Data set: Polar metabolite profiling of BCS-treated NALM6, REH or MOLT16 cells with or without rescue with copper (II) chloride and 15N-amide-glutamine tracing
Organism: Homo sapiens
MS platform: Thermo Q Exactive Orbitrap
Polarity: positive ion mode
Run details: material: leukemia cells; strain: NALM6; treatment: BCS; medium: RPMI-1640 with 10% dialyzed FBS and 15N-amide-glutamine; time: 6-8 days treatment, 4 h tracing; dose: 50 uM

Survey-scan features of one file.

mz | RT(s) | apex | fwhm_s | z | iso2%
124.079 | 534 | 3.1e5 | 13 | - | -
126.066 | 534 | 1.9e5 | 37 | - | -
95.060 | 534 | 1.3e5 | 55 | - | -
91.058 | 534 | 7.7e4 | 12 | - | -
125.000 | 535 | 7.7e5 | 6 | - | -
130.063 | 535 | 7.5e5 | 13 | - | -
126.103 | 535 | 6.1e5 | 6 | - | -
284.069 | 535 | 6.0e5 | 6 | - | -
112.087 | 535 | 5.4e5 | 7 | - | -
139.074 | 535 | 5.4e5 | 15 | - | -
87.092 | 535 | 4.9e5 | 6 | - | -
128.118 | 535 | 3.7e5 | 7 | - | -
103.087 | 535 | 3.7e5 | 9 | - | -
688.109 | 535 | 3.4e5 | 12 | 1 | -
129.066 | 535 | 2.9e5 | 16 | - | -
122.072 | 535 | 2.9e5 | 10 | - | -
72.068 | 535 | 2.3e5 | 16 | - | -
165.077 | 535 | 2.1e5 | 15 | - | -
86.096 | 535 | 1.7e5 | 7 | - | -
293.010 | 535 | 1.7e5 | 13 | - | -
213.048 | 535 | 1.6e5 | 12 | - | -
142.098 | 535 | 1.6e5 | 7 | - | -
98.047 | 535 | 1.6e5 | 10 | - | -
128.143 | 535 | 1.6e5 | 27 | - | -
211.019 | 535 | 1.5e5 | 16 | - | -
405.208 | 535 | 1.2e5 | 12 | - | -
288.054 | 535 | 1.2e5 | 13 | - | -
111.079 | 535 | 1.1e5 | 12 | - | -
212.165 | 535 | 1.1e5 | 33 | - | -
286.053 | 535 | 1.0e5 | 24 | - | -
160.133 | 535 | 1.0e5 | 15 | - | -
358.071 | 535 | 9.9e4 | 22 | - | -
258.216 | 535 | 9.7e4 | 10 | - | -
84.056 | 535 | 9.5e4 | 22 | - | -
181.109 | 535 | 9.3e4 | 10 | - | -
123.040 | 535 | 9.0e4 | 15 | - | -
252.120 | 535 | 9.0e4 | 12 | - | -
384.093 | 535 | 7.0e4 | 9 | - | -
202.181 | 535 | 6.7e4 | 13 | - | -
334.089 | 537 | 7.3e5 | 19 | - | -
323.093 | 537 | 4.2e5 | 13 | - | -
293.086 | 537 | 3.7e5 | 25 | 1 | -
275.075 | 537 | 3.0e5 | 30 | - | -
335.081 | 537 | 2.8e5 | 19 | - | -
408.112 | 537 | 2.0e5 | 15 | - | -
419.080 | 537 | 1.9e5 | 18 | - | -
204.044 | 537 | 1.7e5 | 43 | - | -
390.059 | 537 | 1.5e5 | 18 | - | -
380.081 | 537 | 1.1e5 | 10 | - | -
378.149 | 537 | 8.6e4 | 43 | - | -
270.102 | 537 | 8.3e4 | 24 | - | -
150.128 | 537 | 7.2e4 | 19 | - | -
197.104 | 538 | 8.2e5 | 6 | 1 | -
85.040 | 538 | 6.9e5 | 10 | - | -
112.051 | 538 | 6.4e5 | 7 | - | -
106.086 | 538 | 6.4e5 | 13 | - | -
123.079 | 538 | 5.2e5 | 7 | - | -
99.068 | 538 | 4.3e5 | 9 | - | -
97.064 | 538 | 4.3e5 | 7 | - | -
120.056 | 538 | 3.6e5 | 9 | - | -
232.042 | 538 | 3.4e5 | 16 | - | -
96.056 | 538 | 2.9e5 | 7 | - | -
219.135 | 538 | 2.7e5 | 9 | - | -
184.181 | 538 | 2.2e5 | 7 | - | -
121.064 | 538 | 2.1e5 | 7 | - | -
220.119 | 538 | 1.8e5 | 10 | - | -
433.330 | 538 | 1.6e5 | 19 | - | -
107.060 | 538 | 1.4e5 | 22 | - | -
174.090 | 538 | 1.1e5 | 12 | - | -
109.063 | 538 | 1.0e5 | 10 | - | -
391.097 | 538 | 1.0e5 | 9 | - | -
228.232 | 538 | 9.8e4 | 24 | - | -
258.061 | 538 | 9.3e4 | 13 | - | -
128.107 | 538 | 9.2e4 | 22 | - | -
143.154 | 538 | 9.2e4 | 16 | - | -
378.967 | 538 | 8.7e4 | 9 | - | -
172.142 | 538 | 8.4e4 | 27 | - | -
119.045 | 538 | 8.3e4 | 13 | - | -
122.085 | 538 | 6.9e4 | 18 | - | -
348.069 | 539 | 7.9e5 | 13 | 1 | 16
202.109 | 539 | 7.4e5 | 6 | - | -
161.082 | 539 | 6.7e5 | 12 | - | -
445.977 | 539 | 5.8e5 | 12 | - | -
114.066 | 539 | 5.8e5 | 21 | - | -
125.082 | 539 | 5.6e5 | 6 | - | -
111.092 | 539 | 4.6e5 | 15 | - | -
138.066 | 539 | 4.5e5 | 12 | - | -
173.056 | 539 | 3.2e5 | 7 | - | -
228.111 | 539 | 3.1e5 | 6 | - | -
166.098 | 539 | 3.0e5 | 27 | - | -
413.020 | 539 | 2.9e5 | 6 | - | -
155.093 | 539 | 2.8e5 | 16 | - | -
113.107 | 539 | 2.8e5 | 21 | - | -
102.128 | 539 | 2.6e5 | 9 | - | -
237.107 | 539 | 2.5e5 | 6 | - | -
165.114 | 539 | 1.9e5 | 10 | - | -
115.123 | 539 | 1.7e5 | 9 | - | -
248.034 | 539 | 1.7e5 | 9 | - | -
72.081 | 539 | 1.6e5 | 7 | - | -
223.092 | 539 | 1.2e5 | 7 | - | -
418.960 | 539 | 1.1e5 | 6 | - | -
192.087 | 539 | 1.1e5 | 16 | - | -
117.113 | 539 | 1.0e5 | 10 | - | -
135.102 | 539 | 8.7e4 | 18 | - | -
204.087 | 539 | 8.4e4 | 9 | - | -
138.092 | 539 | 8.4e4 | 18 | - | -
144.138 | 539 | 7.9e4 | 13 | - | -
91.054 | 539 | 7.8e4 | 27 | - | -
116.107 | 539 | 7.7e4 | 15 | - | -
194.118 | 539 | 7.2e4 | 18 | - | -
127.050 | 539 | 6.9e4 | 9 | - | -
237.163 | 539 | 6.7e4 | 24 | - | -
136.051 | 539 | 6.6e4 | 6 | - | -
136.062 | 544 | 3.4e5 | 34 | - | -
99.068 | 544 | 2.5e5 | 4 | - | -
93.021 | 544 | 1.7e5 | 29 | - | -
73.790 | 544 | 1.1e5 | 15 | - | -
124.100 | 544 | 1.0e5 | 15 | - | -
332.560 | 545 | 2.3e5 | 9 | - | -
195.123 | 545 | 2.1e5 | 27 | - | -
374.129 | 545 | 1.5e5 | 12 | - | -
88.112 | 545 | 1.5e5 | 9 | - | -
210.196 | 545 | 9.0e4 | 9 | - | -
123.055 | 548 | 7.0e5 | 15 | - | -
101.071 | 548 | 5.9e5 | 12 | - | -
148.004 | 548 | 4.6e5 | 19 | - | -
97.076 | 548 | 4.0e5 | 10 | - | -
73.076 | 548 | 3.5e5 | 15 | - | -
148.085 | 548 | 2.5e5 | 10 | - | -
148.123 | 548 | 2.3e5 | 13 | - | -
102.066 | 548 | 2.2e5 | 24 | - | -
143.048 | 548 | 2.0e5 | 9 | - | -
97.040 | 548 | 7.7e4 | 35 | - | -
251.036 | 550 | 5.2e5 | 13 | - | -
130.044 | 550 | 4.9e5 | 19 | - | -
167.049 | 550 | 4.5e5 | 10 | - | -
117.102 | 550 | 2.3e5 | 71 | - | -
131.082 | 550 | 8.1e4 | 9 | - | -
163.112 | 551 | 1.8e5 | 29 | - | -
99.055 | 553 | 7.4e5 | 7 | - | -
99.068 | 553 | 3.3e5 | 15 | - | -
71.060 | 553 | 1.3e5 | 24 | - | -
113.071 | 554 | 3.1e5 | 28 | - | -
85.028 | 556 | 1.7e5 | 7 | - | -
508.123 | 557 | 3.5e5 | 7 | - | -
85.052 | 557 | 2.9e5 | 9 | - | -
296.130 | 557 | 2.5e5 | 12 | - | -
437.091 | 557 | 2.5e5 | 13 | - | -
236.076 | 557 | 1.8e5 | 13 | - | -
306.081 | 557 | 1.8e5 | 10 | - | -
222.061 | 557 | 1.8e5 | 12 | - | -
100.112 | 559 | 6.6e5 | 15 | - | -
209.077 | 559 | 6.0e5 | 10 | - | -
486.071 | 559 | 4.6e5 | 10 | - | -
113.023 | 559 | 3.9e5 | 15 | - | -
144.982 | 559 | 3.2e5 | 9 | - | -
201.051 | 559 | 3.0e5 | 10 | - | -
219.061 | 559 | 2.6e5 | 10 | - | -
232.081 | 559 | 2.5e5 | 9 | - | -
280.135 | 559 | 2.5e5 | 9 | - | -
143.049 | 559 | 1.9e5 | 9 | - | -
272.042 | 559 | 1.9e5 | 10 | - | -
193.054 | 559 | 1.7e5 | 15 | - | -
335.090 | 559 | 1.6e5 | 18 | - | -
75.031 | 559 | 1.6e5 | 10 | - | -
101.060 | 559 | 1.5e5 | 25 | - | -
155.010 | 559 | 1.5e5 | 13 | - | -
90.091 | 559 | 1.5e5 | 10 | - | -
143.082 | 559 | 1.4e5 | 27 | - | -
521.994 | 559 | 1.4e5 | 22 | - | -
411.104 | 559 | 1.4e5 | 13 | - | -
366.065 | 559 | 9.8e4 | 15 | - | -
393.289 | 559 | 9.4e4 | 38 | - | -
97.028 | 559 | 9.4e4 | 13 | - | -
103.058 | 559 | 7.7e4 | 35 | - | -
255.016 | 560 | 3.8e5 | 9 | - | -
131.086 | 560 | 3.7e5 | 10 | - | -
85.041 | 560 | 3.1e5 | 10 | - | -
159.029 | 560 | 3.0e5 | 9 | - | -
360.148 | 560 | 2.7e5 | 10 | - | -
113.107 | 560 | 2.3e5 | 10 | - | -
282.081 | 560 | 1.7e5 | 7 | - | -
418.960 | 560 | 1.6e5 | 15 | - | -
150.027 | 560 | 1.4e5 | 7 | - | -
127.050 | 560 | 1.4e5 | 19 | - | -
412.088 | 560 | 1.3e5 | 13 | - | -
230.065 | 560 | 1.1e5 | 18 | - | -
172.133 | 560 | 9.4e4 | 10 | - | -
184.181 | 560 | 9.2e4 | 9 | - | -
203.067 | 562 | 7.9e5 | 15 | - | -
377.086 | 562 | 6.3e5 | 9 | - | -
249.107 | 562 | 6.2e5 | 12 | - | -
171.138 | 562 | 6.2e5 | 10 | - | -
237.006 | 562 | 5.2e5 | 9 | - | -
365.104 | 562 | 5.1e5 | 9 | - | -
276.997 | 562 | 4.2e5 | 9 | - | -
197.056 | 562 | 3.9e5 | 7 | - | -
227.066 | 562 | 3.6e5 | 6 | - | -
268.102 | 562 | 3.5e5 | 9 | - | -
204.044 | 562 | 3.4e5 | 10 | - | -
146.045 | 562 | 3.2e5 | 18 | - | -
666.130 | 562 | 3.1e5 | 9 | - | -
492.114 | 562 | 2.7e5 | 7 | - | -
156.029 | 562 | 2.6e5 | 10 | - | -
313.010 | 562 | 2.4e5 | 9 | - | -
128.034 | 562 | 2.3e5 | 12 | - | -
190.035 | 562 | 2.3e5 | 9 | - | -
124.050 | 562 | 2.2e5 | 13 | - | -
363.061 | 562 | 2.1e5 | 12 | - | -
111.008 | 562 | 2.0e5 | 15 | - | -
373.036 | 562 | 1.9e5 | 15 | - | -
291.081 | 562 | 1.8e5 | 10 | - | -
274.103 | 562 | 1.8e5 | 12 | - | -
398.015 | 562 | 1.8e5 | 15 | - | -
376.066 | 562 | 1.7e5 | 13 | - | -
292.101 | 562 | 1.4e5 | 6 | - | -
430.063 | 562 | 1.4e5 | 10 | - | -
375.051 | 562 | 1.1e5 | 15 | - | -
288.195 | 562 | 8.2e4 | 27 | - | -
145.061 | 562 | 8.2e4 | 28 | - | -
88.039 | 563 | 7.5e5 | 7 | - | -
166.071 | 563 | 6.9e5 | 16 | - | -
74.024 | 563 | 5.7e5 | 10 | - | -
134.058 | 563 | 5.3e5 | 12 | - | -
367.004 | 563 | 3.6e5 | 10 | - | -
86.060 | 563 | 3.0e5 | 12 | - | -
157.061 | 563 | 2.6e5 | 10 | - | -
266.086 | 563 | 2.3e5 | 16 | - | -
393.081 | 563 | 2.2e5 | 10 | - | -
218.066 | 563 | 2.0e5 | 16 | - | -
157.134 | 563 | 1.5e5 | 9 | - | -
217.082 | 563 | 1.5e5 | 16 | - | -
168.012 | 563 | 1.4e5 | 15 | - | -
384.076 | 563 | 1.0e5 | 6 | - | -
265.102 | 563 | 1.0e5 | 16 | - | -
235.092 | 563 | 8.8e4 | 10 | - | -
118.050 | 563 | 7.0e4 | 15 | - | -
116.071 | 565 | 6.4e5 | 16 | - | -
87.092 | 565 | 1.7e5 | 21 | - | -
164.056 | 565 | 1.2e5 | 18 | - | -
163.098 | 566 | 6.9e4 | 9 | - | -
743.087 | 567 | 4.2e5 | 13 | - | -
447.104 | 567 | 2.6e5 | 15 | - | -
693.130 | 567 | 1.8e5 | 13 | - | -
213.048 | 567 | 1.7e5 | 6 | - | -
303.081 | 567 | 1.6e5 | 6 | - | -
461.016 | 567 | 1.3e5 | 13 | - | -
459.072 | 567 | 1.3e5 | 13 | - | -
409.087 | 567 | 1.2e5 | 9 | - | -
127.039 | 567 | 1.1e5 | 10 | - | -
342.101 | 567 | 7.9e4 | 10 | - | -
250.091 | 569 | 8.2e5 | 6 | 1 | -
276.070 | 569 | 7.0e5 | 6 | - | -
399.011 | 569 | 6.3e5 | 7 | - | -
293.097 | 569 | 5.6e5 | 16 | - | -
85.040 | 569 | 5.6e5 | 13 | - | -
215.066 | 569 | 4.2e5 | 7 | - | -
206.066 | 569 | 3.5e5 | 15 | - | -
416.058 | 569 | 3.4e5 | 4 | - | -
393.102 | 569 | 3.3e5 | 6 | - | -
185.056 | 569 | 3.3e5 | 6 | - | -
537.042 | 569 | 3.1e5 | 6 | - | -
375.039 | 569 | 3.1e5 | 6 | - | -
231.061 | 569 | 2.7e5 | 6 | - | -
227.066 | 569 | 2.7e5 | 6 | - | -
321.091 | 569 | 2.6e5 | 7 | - | -
391.097 | 569 | 2.6e5 | 6 | - | -
322.075 | 569 | 2.5e5 | 7 | - | -
275.086 | 569 | 2.3e5 | 16 | - | -
433.107 | 569 | 2.3e5 | 6 | - | -
97.064 | 569 | 2.2e5 | 7 | - | -
167.082 | 569 | 2.1e5 | 15 | - | -
505.069 | 569 | 2.1e5 | 6 | - | -
316.063 | 569 | 2.1e5 | 12 | - | -
329.047 | 569 | 2.1e5 | 12 | - | -
264.070 | 569 | 2.0e5 | 15 | - | -
96.068 | 569 | 2.0e5 | 22 | - | -
230.027 | 569 | 1.9e5 | 13 | - | -
301.052 | 569 | 1.8e5 | 6 | - | -
320.060 | 569 | 1.8e5 | 7 | - | -
231.097 | 569 | 1.8e5 | 18 | - | -
339.101 | 569 | 1.8e5 | 6 | - | -
214.032 | 569 | 1.8e5 | 4 | - | -
154.050 | 569 | 1.7e5 | 69 | - | -
324.091 | 569 | 1.6e5 | 16 | - | -
195.077 | 569 | 1.5e5 | 22 | - | -
435.019 | 569 | 1.5e5 | 13 | - | -
290.097 | 569 | 1.5e5 | 4 | - | -
155.044 | 569 | 1.5e5 | 15 | - | -
365.081 | 569 | 1.5e5 | 13 | - | -
379.136 | 569 | 1.4e5 | 15 | - | -
221.077 | 569 | 1.4e5 | 9 | - | -
364.096 | 569 | 1.4e5 | 9 | - | -
340.086 | 569 | 1.4e5 | 24 | - | -
213.087 | 569 | 1.2e5 | 12 | - | -
281.061 | 569 | 1.1e5 | 13 | - | -
216.050 | 569 | 1.1e5 | 12 | - | -
258.060 | 569 | 1.0e5 | 15 | - | -
308.096 | 569 | 8.5e4 | 7 | - | -
84.056 | 569 | 8.0e4 | 13 | - | -
312.091 | 569 | 7.8e4 | 13 | - | -
121.064 | 569 | 7.4e4 | 15 | - | -
249.071 | 569 | 7.3e4 | 13 | - | -
138.086 | 569 | 7.1e4 | 9 | - | -
262.091 | 569 | 6.6e4 | 7 | - | -
130.056 | 570 | 4.4e5 | 18 | - | -
111.067 | 570 | 4.3e5 | 10 | - | -
507.113 | 570 | 3.9e5 | 6 | - | -
99.068 | 570 | 3.8e5 | 9 | - | -
369.052 | 570 | 2.3e5 | 24 | - | -
71.060 | 570 | 1.3e5 | 12 | - | -
363.052 | 570 | 9.5e4 | 10 | - | -
165.114 | 570 | 7.8e4 | 21 | - | -
88.039 | 575 | 3.2e5 | 12 | - | -
87.055 | 575 | 2.7e5 | 12 | - | -
125.082 | 575 | 2.6e5 | 26 | - | -
85.041 | 575 | 2.4e5 | 9 | - | -
87.044 | 575 | 1.8e5 | 6 | - | -
153.071 | 575 | 1.5e5 | 9 | - | -
100.076 | 575 | 1.3e5 | 10 | - | -
98.097 | 575 | 9.3e4 | 31 | - | -
100.112 | 576 | 7.9e5 | 7 | - | -
148.012 | 576 | 7.7e5 | 7 | - | -
85.028 | 576 | 5.6e5 | 7 | - | -
111.092 | 576 | 4.0e5 | 7 | - | -
80.050 | 576 | 1.8e5 | 9 | - | -
124.075 | 576 | 7.5e4 | 10 | - | -
355.067 | 578 | 7.4e5 | 12 | 1 | -
139.123 | 578 | 6.5e5 | 6 | - | -
156.042 | 578 | 6.0e5 | 7 | - | -
420.330 | 578 | 5.5e5 | 7 | - | -
280.135 | 578 | 5.3e5 | 7 | - | -
252.107 | 578 | 5.1e5 | 7 | - | -
335.080 | 578 | 5.1e5 | 7 | - | -
198.051 | 578 | 4.8e5 | 6 | - | -
238.045 | 578 | 4.7e5 | 10 | - | -
175.071 | 578 | 4.4e5 | 13 | - | -
295.112 | 578 | 4.1e5 | 10 | - | -
338.118 | 578 | 3.9e5 | 10 | - | -
219.097 | 578 | 3.7e5 | 6 | - | -
170.042 | 578 | 3.7e5 | 7 | - | -
173.201 | 578 | 3.6e5 | 7 | - | -
391.097 | 578 | 3.4e5 | 9 | - | -
253.104 | 578 | 3.4e5 | 7 | - | -
213.098 | 578 | 3.3e5 | 7 | - | -
172.061 | 578 | 3.1e5 | 13 | - | -
239.148 | 578 | 2.8e5 | 10 | - | -
324.090 | 578 | 2.4e5 | 6 | - | -
270.053 | 578 | 2.3e5 | 13 | - | -
204.044 | 578 | 2.3e5 | 18 | - | -
332.076 | 578 | 2.2e5 | 12 | - | -
399.128 | 578 | 2.0e5 | 12 | - | -
192.025 | 578 | 1.8e5 | 13 | - | -
232.092 | 578 | 1.8e5 | 9 | - | -
85.052 | 578 | 1.7e5 | 18 | - | -
479.130 | 578 | 1.6e5 | 10 | - | -
129.102 | 578 | 1.6e5 | 6 | - | -
353.107 | 578 | 1.4e5 | 13 | - | -
461.358 | 578 | 1.2e5 | 37 | - | -
124.040 | 578 | 1.1e5 | 13 | - | -
242.175 | 578 | 9.3e4 | 40 | - | -
120.044 | 578 | 8.1e4 | 31 | - | -
288.195 | 578 | 7.5e4 | 24 | - | -
537.042 | 579 | 3.2e5 | 10 | - | -
602.027 | 579 | 3.2e5 | 6 | - | -
86.096 | 579 | 2.7e5 | 7 | - | -
136.039 | 579 | 2.5e5 | 41 | - | -
368.090 | 579 | 2.4e5 | 7 | - | -
384.113 | 579 | 2.4e5 | 9 | - | -
538.135 | 579 | 2.1e5 | 9 | - | -
317.081 | 579 | 2.0e5 | 6 | - | -
124.051 | 579 | 1.8e5 | 28 | - | -
664.114 | 579 | 1.7e5 | 10 | - | -
168.069 | 579 | 1.6e5 | 18 | - | -
441.162 | 579 | 1.4e5 | 19 | - | -
788.609 | 579 | 1.2e5 | 13 | - | -
124.103 | 579 | 8.4e4 | 9 | - | -
100.063 | 581 | 6.9e5 | 18 | - | -
124.083 | 581 | 6.4e5 | 16 | - | -
85.040 | 581 | 5.4e5 | 7 | - | -
111.067 | 581 | 4.7e5 | 9 | - | -
96.068 | 581 | 2.3e5 | 7 | - | -
124.095 | 581 | 1.3e5 | 21 | - | -
566.103 | 581 | 1.3e5 | 10 | - | -
263.054 | 581 | 1.2e5 | 19 | - | -
152.017 | 581 | 1.1e5 | 19 | - | -
124.097 | 581 | 9.1e4 | 19 | - | -
91.054 | 581 | 8.5e4 | 19 | - | -
100.039 | 582 | 1.5e5 | 40 | - | -
84.064 | 582 | 9.3e4 | 12 | - | -
222.029 | 584 | 4.8e5 | 12 | - | -
85.048 | 584 | 4.0e5 | 10 | - | -
279.158 | 584 | 3.7e5 | 57 | - | -
149.066 | 584 | 3.4e5 | 9 | - | -
368.141 | 584 | 3.3e5 | 12 | - | -
85.028 | 584 | 3.3e5 | 4 | - | -
85.076 | 584 | 2.0e5 | 13 | - | -
203.103 | 584 | 1.8e5 | 6 | - | -
460.203 | 584 | 1.7e5 | 19 | - | -
184.089 | 584 | 1.6e5 | 16 | - | -
